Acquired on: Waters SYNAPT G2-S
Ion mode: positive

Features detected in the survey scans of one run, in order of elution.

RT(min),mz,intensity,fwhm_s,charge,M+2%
9.97,172.152,1.8e2,28,-,-
10.03,745.595,1.5e3,15,1,-
10.03,466.318,1.2e3,31,-,-
10.03,174.128,1.0e3,142,-,-
10.03,771.607,8.9e2,36,1,-
10.03,379.114,8.2e2,20,-,-
10.03,293.172,7.4e2,80,-,-
10.03,327.100,6.4e2,20,-,-
10.03,307.188,5.9e2,72,-,-
10.03,317.136,5.9e2,76,-,-
10.03,250.176,5.7e2,44,-,-
10.03,153.103,3.7e2,44,-,-
10.03,309.167,3.5e2,36,-,-
10.03,132.079,3.1e2,88,-,-
10.03,325.198,2.9e2,52,-,-
10.03,180.113,2.6e2,49,-,-
10.03,685.437,2.5e2,51,-,-
10.03,761.565,2.4e2,36,-,-
10.03,377.212,2.1e2,31,-,-
10.03,286.311,1.8e2,36,-,-
10.11,287.143,3.5e2,24,-,-
10.11,205.144,2.2e2,31,-,-
10.17,245.100,9.9e2,242,-,-
10.17,378.900,7.6e2,103,-,-
10.17,684.200,2.5e2,70,-,-
10.17,136.076,2.4e2,51,-,-
10.17,165.140,2.0e2,44,-,-
10.17,252.197,2.0e2,20,-,-
10.17,333.335,2.0e2,41,-,-
10.24,261.148,4.0e2,16,-,-
10.24,241.177,3.9e2,28,-,-
10.24,152.083,2.8e2,31,-,-
10.24,329.157,2.8e2,63,-,-
10.24,192.174,2.4e2,31,-,-
10.24,272.156,2.3e2,39,-,-
10.24,838.833,2.0e2,20,-,-
10.30,221.077,2.7e2,59,-,-
10.30,191.118,2.2e2,43,-,-
10.30,339.156,1.3e2,31,-,-
10.38,273.093,6.0e2,44,-,-
10.38,349.272,4.5e2,28,-,-
10.38,174.939,4.0e2,100,-,-
10.38,231.084,2.6e2,70,-,-
10.38,361.243,2.5e2,56,-,-
10.38,192.113,2.3e2,39,-,-
10.38,332.213,1.7e2,63,-,-
10.38,377.178,1.4e2,28,-,-
10.38,642.816,1.2e2,44,-,-
10.44,498.900,5.7e2,43,-,-
10.44,221.163,2.8e2,76,-,-
10.44,650.845,2.6e2,55,-,-
10.44,399.306,2.5e2,91,-,-
10.49,124.076,2.3e2,99,-,-
10.49,770.853,2.2e2,28,-,-
10.49,308.207,2.1e2,24,-,-
10.49,357.149,1.7e2,36,-,-
10.49,265.140,1.3e2,31,-,-
10.57,421.340,1.1e3,28,-,-
10.57,150.128,4.3e2,120,-,-
10.57,488.872,4.0e2,95,-,-
10.57,277.105,3.5e2,88,-,-
10.57,175.099,2.8e2,28,-,-
10.57,195.121,2.6e2,20,-,-
10.57,138.055,2.5e2,59,-,-
10.57,166.109,2.4e2,72,-,-
10.57,126.086,2.4e2,72,-,-
10.57,120.988,1.8e2,40,-,-
10.63,255.120,5.4e2,170,-,-
10.63,259.093,2.3e2,130,-,-
10.63,159.101,2.2e2,44,-,-
10.63,177.139,2.0e2,23,-,-
10.63,291.194,1.7e2,36,-,-
10.71,179.118,3.4e2,135,-,-
10.71,214.253,3.0e2,44,-,-
10.71,361.237,2.4e2,24,-,-
10.71,166.134,2.4e2,28,-,-
10.71,323.184,2.1e2,24,-,-
10.71,271.116,1.8e2,36,-,-
10.71,650.855,1.7e2,31,-,-
10.76,553.381,1.3e3,28,-,-
10.76,164.119,5.0e2,67,-,-
10.76,349.183,3.1e2,245,-,-
10.76,139.124,2.9e2,96,-,-
10.76,133.077,2.9e2,162,-,-
10.76,551.630,2.8e2,47,-,-
10.76,259.149,1.9e2,24,-,-
10.76,206.141,1.9e2,36,-,-
10.76,158.154,1.6e2,28,-,-
10.84,259.119,3.6e2,31,-,-
10.84,232.899,3.6e2,55,-,-
10.84,153.102,3.5e2,44,-,-
10.84,289.151,3.3e2,63,-,-
10.84,130.159,3.1e2,24,-,-
10.84,289.126,2.9e2,36,-,-
10.84,190.098,2.7e2,94,-,-
10.84,123.101,2.5e2,44,-,-
10.84,337.234,2.4e2,103,-,-
10.84,249.111,2.4e2,106,-,-
10.84,165.139,2.1e2,24,-,-
10.84,640.823,1.9e2,47,-,-
10.84,705.515,1.6e2,52,-,-
10.84,269.208,1.5e2,44,-,-
10.90,301.163,6.2e2,55,-,-
10.90,106.951,6.2e2,167,-,-
10.90,566.882,4.0e2,28,-,-
10.90,190.135,3.5e2,150,-,-
10.90,165.102,3.1e2,99,-,-
10.90,178.135,3.1e2,47,-,-
10.90,272.194,3.0e2,43,-,-
10.90,514.880,1.8e2,31,-,-
10.90,504.844,1.5e2,28,-,-
10.95,702.864,4.5e2,36,-,-
10.95,249.145,2.6e2,115,-,-
10.95,838.834,2.5e2,24,-,-
10.95,182.191,2.5e2,169,-,-
10.95,190.108,2.3e2,63,-,-
10.95,257.102,2.2e2,36,-,-
10.95,336.130,2.1e2,111,-,-
10.95,379.912,2.0e2,40,-,-
10.95,226.162,1.6e2,31,-,-
10.95,218.159,1.5e2,55,-,-
10.95,172.099,1.2e2,16,-,-
10.95,257.173,1.2e2,31,-,-
11.03,582.400,1.4e3,20,-,-
11.03,579.922,8.9e2,21,-,-
11.03,329.193,3.6e2,72,-,-
11.03,186.128,2.0e2,44,-,-
11.03,122.925,1.7e2,44,-,-
11.03,175.122,1.7e2,40,-,-
11.09,136.049,3.0e2,107,-,-
11.09,429.319,2.8e2,28,-,-
11.09,258.140,2.6e2,154,-,-
11.09,299.146,2.4e2,98,-,-
11.09,231.144,2.0e2,20,-,-
11.09,307.150,1.7e2,67,-,-
11.17,634.871,3.5e2,90,-,-
11.17,192.139,2.5e2,67,-,-
11.17,326.379,1.8e2,60,-,-
11.17,158.192,1.6e2,36,-,-
11.17,198.127,1.4e2,44,-,-
11.22,446.887,5.4e2,136,-,-
11.22,457.272,5.4e2,32,-,-
11.22,229.105,4.9e2,43,-,-
11.22,634.879,3.8e2,98,-,-
11.22,181.095,3.8e2,60,-,-
11.22,262.113,3.7e2,52,-,-
11.22,207.125,3.1e2,111,-,-
11.22,611.184,3.0e2,122,-,-
11.22,218.923,2.3e2,36,-,-
11.22,473.342,1.7e2,39,-,-
11.22,228.271,1.7e2,28,-,-
11.22,787.587,1.7e2,40,-,-
11.22,319.227,1.2e2,23,-,-
11.30,611.422,1.0e3,23,2,-
11.30,111.092,7.7e2,229,-,-
11.30,375.211,4.3e2,43,-,-
11.30,164.144,3.8e2,202,-,-
11.30,263.164,2.2e2,28,-,-
11.30,232.167,1.5e2,36,-,-
11.36,760.823,2.9e2,39,-,-
11.36,626.845,2.0e2,39,-,-
11.36,287.087,1.9e2,39,-,-
11.41,109.077,7.1e2,255,-,-
11.41,350.255,4.1e2,88,-,-
11.41,469.387,3.7e2,16,-,-
11.41,366.141,3.0e2,40,-,-
11.41,361.246,2.9e2,44,-,-
11.41,153.115,2.7e2,59,-,-
11.41,221.076,2.5e2,16,-,-
11.41,425.133,2.4e2,47,-,-
11.41,110.061,2.3e2,36,-,-
11.41,302.164,1.6e2,39,-,-
11.49,309.206,3.1e2,59,-,-
11.49,556.861,2.7e2,67,-,-
11.49,277.180,2.4e2,60,-,-
11.49,127.087,2.3e2,130,-,-
11.49,323.126,2.0e2,44,-,-
11.49,210.085,1.9e2,44,-,-
11.49,684.205,1.8e2,44,-,-
11.49,208.132,1.5e2,47,-,-
11.55,357.148,7.8e2,34,-,-
11.55,201.111,5.2e2,62,-,-
11.55,120.082,3.9e2,75,-,-
11.55,758.227,3.7e2,31,-,-
11.55,273.131,3.1e2,67,-,-
11.55,175.034,2.6e2,47,-,-
11.55,787.555,2.0e2,16,-,-
11.55,327.249,2.0e2,21,-,-
11.55,122.072,1.8e2,31,-,-
11.63,640.445,8.8e2,13,2,-
11.63,317.121,6.3e2,96,-,-
11.63,446.887,4.1e2,44,-,-
11.63,299.111,3.7e2,55,-,-
11.63,165.050,3.3e2,28,-,-
11.63,758.217,3.2e2,47,-,-
11.63,310.913,3.0e2,88,-,-
11.63,299.184,2.7e2,106,-,-
11.63,375.247,2.6e2,23,-,-
11.63,685.437,2.6e2,31,-,-
11.63,180.068,2.4e2,162,-,-
11.63,184.980,2.0e2,63,-,-
11.63,132.103,1.3e2,28,-,-
11.68,661.464,1.2e3,20,-,-
11.68,759.217,4.5e2,24,-,-
11.68,375.215,4.4e2,80,-,-
11.68,551.630,2.1e2,23,-,-
11.68,163.087,1.5e2,49,-,-
11.76,137.108,7.9e2,233,-,-
11.76,355.152,5.8e2,23,-,-
11.76,195.122,2.8e2,36,-,-
11.76,227.956,2.7e2,78,-,-
11.76,343.175,2.5e2,47,-,-
11.76,333.150,2.3e2,34,-,-
11.76,113.071,1.9e2,36,-,-
11.76,181.108,1.5e2,47,-,-
11.82,144.081,6.9e2,115,-,-
11.82,166.110,3.1e2,55,-,-
11.82,172.113,3.0e2,222,-,-
11.82,214.112,2.7e2,80,-,-
11.82,160.087,1.5e2,47,-,-
11.82,191.117,1.3e2,34,-,-
11.88,226.159,3.8e2,86,-,-
11.88,269.209,2.5e2,28,-,-
11.88,241.106,2.2e2,23,-,-
11.88,262.179,2.0e2,94,-,-
11.88,168.114,1.6e2,28,-,-
11.95,469.327,4.9e2,36,-,-
11.95,257.099,3.4e2,51,-,-
11.95,150.977,2.2e2,60,-,-
11.95,240.232,1.8e2,32,-,-
11.95,149.091,1.7e2,36,-,-
11.95,208.145,1.7e2,40,-,-
12.01,771.614,4.3e2,20,-,-
12.01,669.968,4.1e2,23,-,-
12.01,313.162,3.3e2,55,-,-
12.01,311.928,2.7e2,40,-,-
12.01,123.100,2.7e2,55,-,-
12.01,126.067,2.2e2,88,-,-
12.01,225.110,2.2e2,63,-,-
12.01,342.870,2.1e2,63,-,-
12.01,175.084,2.1e2,83,-,-
12.01,312.258,1.8e2,36,-,-
12.09,272.153,3.6e2,40,-,-
12.09,165.140,3.0e2,87,-,-
12.09,166.123,2.8e2,31,-,-
12.09,194.129,2.3e2,135,-,-
12.09,325.273,2.3e2,28,-,-
12.09,221.116,2.2e2,80,-,-
12.09,179.128,1.8e2,63,-,-
12.09,797.624,1.7e2,39,-,-
12.15,236.169,6.1e2,43,-,-
12.15,139.087,4.3e2,75,-,-
12.15,151.124,3.9e2,229,-,-
12.15,161.019,3.1e2,104,-,-
12.15,436.859,2.9e2,170,-,-
12.15,279.195,2.9e2,47,-,-
12.15,259.151,2.8e2,83,-,-
12.15,283.224,2.8e2,103,-,-
12.15,269.137,2.7e2,51,-,-
12.15,167.118,2.7e2,206,-,-
12.15,126.089,2.6e2,36,-,-
12.15,684.206,2.4e2,23,-,-
12.15,308.211,2.3e2,36,-,-
12.15,214.253,2.2e2,67,-,-
12.15,221.072,1.8e2,36,-,-
12.22,595.345,6.0e2,23,-,-
12.22,164.108,4.0e2,44,-,-
12.22,157.083,3.8e2,20,-,-
12.22,437.872,3.4e2,91,-,-
12.22,644.335,3.2e2,20,-,-
12.22,359.204,3.0e2,80,-,-
12.22,610.358,2.9e2,40,-,-
12.22,180.114,2.7e2,36,-,-
12.22,267.122,2.7e2,39,-,-
12.22,232.171,2.4e2,28,-,-
12.22,309.201,2.4e2,52,-,-
12.22,291.157,2.3e2,60,-,-
12.22,271.115,2.1e2,55,-,-
12.22,167.093,2.0e2,36,-,-
12.22,585.304,2.0e2,28,-,-
12.22,234.222,1.8e2,36,-,-
12.28,152.119,5.1e2,219,-,-
12.28,771.605,4.6e2,67,1,-
12.28,580.671,2.9e2,28,-,-
12.28,608.368,2.4e2,23,-,-
12.34,289.154,4.9e2,90,-,-
12.34,566.000,3.1e2,24,-,-
12.34,207.098,2.7e2,86,-,-
12.34,564.680,2.5e2,24,-,-
12.34,228.269,2.5e2,63,-,-
12.34,393.210,1.9e2,67,-,-
12.34,195.127,1.8e2,44,-,-
12.34,800.424,1.5e2,20,-,-
12.41,230.145,1.1e3,28,-,-
12.41,354.285,7.9e2,143,-,-
12.41,366.141,6.0e2,72,-,-
12.41,251.124,3.4e2,32,-,-
12.41,329.230,3.2e2,72,-,-
12.41,151.122,3.0e2,32,-,-
12.41,778.401,2.5e2,16,-,-
12.41,173.108,2.4e2,99,-,-
12.41,289.125,2.4e2,76,-,-
12.41,579.357,2.1e2,23,-,-
12.41,427.845,2.0e2,44,-,-
12.41,473.345,1.9e2,28,-,-
12.41,172.152,1.7e2,47,-,-
12.47,756.389,4.3e2,21,-,-
12.47,149.108,3.7e2,59,-,-
12.47,161.108,3.5e2,44,-,-
12.47,617.369,3.2e2,28,2,-
12.47,844.951,2.4e2,28,-,-
12.47,658.915,2.0e2,21,-,-
12.47,344.866,1.8e2,24,-,-
12.47,154.098,1.6e2,40,-,-
12.55,467.204,1.4e3,21,-,-
12.55,158.097,1.1e3,238,-,-
12.55,274.171,5.4e2,205,-,-
12.55,259.116,4.9e2,134,-,-
12.55,613.175,3.6e2,35,-,-
12.55,203.129,3.3e2,36,-,-
12.55,551.326,2.8e2,16,-,-
12.55,361.238,2.2e2,75,-,-
12.55,293.208,2.2e2,68,-,-
12.61,332.331,4.6e2,95,-,-
12.61,639.380,4.2e2,23,-,-
12.61,595.354,3.9e2,28,-,-
12.61,180.101,2.6e2,39,-,-
12.61,272.153,2.5e2,36,-,-
12.61,136.076,2.4e2,55,-,-
12.61,375.251,2.3e2,67,-,-
12.61,188.130,1.4e2,28,-,-
12.68,123.092,1.3e3,242,-,-
12.68,271.188,1.1e3,90,-,-
12.68,215.089,8.5e2,242,-,-
12.68,373.222,3.9e2,31,-,-
12.68,249.147,3.0e2,60,-,-
12.68,184.112,3.0e2,171,-,-
12.68,264.196,2.4e2,47,-,-
12.68,192.176,2.3e2,44,-,-
12.68,453.849,2.0e2,59,-,-
12.68,246.103,1.8e2,36,-,-
12.68,286.207,1.5e2,31,-,-
12.74,174.128,9.6e2,91,-,-
12.74,175.133,4.3e2,253,-,-
12.74,150.092,3.9e2,86,-,-
12.74,265.142,3.7e2,64,-,-
12.74,745.595,2.9e2,55,-,-
12.74,235.131,2.8e2,36,-,-
12.74,188.119,2.2e2,47,-,-
12.74,294.939,1.8e2,16,-,-
12.74,128.954,1.7e2,23,-,-
12.80,371.163,1.0e3,47,1,-
12.80,366.137,3.5e2,35,-,-
12.80,325.270,3.3e2,118,-,-
12.80,261.147,2.8e2,70,-,-
12.80,178.099,1.9e2,28,-,-
12.80,151.049,1.4e2,32,-,-
12.88,150.103,6.3e2,246,-,-
12.88,136.088,3.7e2,91,-,-
12.88,208.112,2.1e2,36,-,-
12.88,326.378,2.0e2,39,-,-
12.88,155.117,1.4e2,51,-,-
12.88,197.132,1.2e2,31,-,-
12.93,191.130,3.8e2,99,-,-
12.93,258.140,2.5e2,44,-,-
12.93,771.616,2.3e2,32,-,-
12.93,113.072,2.0e2,16,-,-
12.93,177.103,1.5e2,39,-,-
13.01,301.142,1.0e3,28,-,-
13.01,138.103,1.0e3,242,-,-
13.01,337.105,9.0e2,75,-,-
13.01,213.147,7.8e2,67,-,-
13.01,233.079,7.0e2,39,-,-
13.01,130.066,5.8e2,230,-,-
13.01,239.089,5.7e2,47,-,-
13.01,250.179,5.6e2,16,-,-
13.01,152.119,3.9e2,28,-,-
13.01,309.205,3.7e2,28,-,-
13.01,299.110,3.6e2,24,-,-
13.01,251.128,3.4e2,32,-,-
13.01,280.096,3.0e2,83,-,-
13.01,304.300,3.0e2,39,-,-
13.01,277.177,2.9e2,59,-,-
13.01,259.152,2.9e2,32,-,-
13.01,200.238,2.8e2,39,-,-
13.01,257.102,2.3e2,36,-,-
13.01,124.076,2.2e2,95,-,-
13.01,192.150,1.4e2,96,-,-
13.07,187.095,6.3e2,127,-,-
13.07,176.118,5.1e2,20,-,-
13.07,157.084,4.8e2,23,-,-
13.07,706.134,3.9e2,20,-,-
13.07,152.109,3.8e2,52,-,-
13.07,393.297,3.4e2,75,-,-
13.07,166.136,2.9e2,39,-,-
13.07,185.890,2.8e2,55,-,-
13.07,703.546,2.5e2,47,-,-
13.07,194.129,2.1e2,47,-,-
13.07,333.337,2.0e2,28,-,-
13.15,443.205,7.7e2,15,-,-
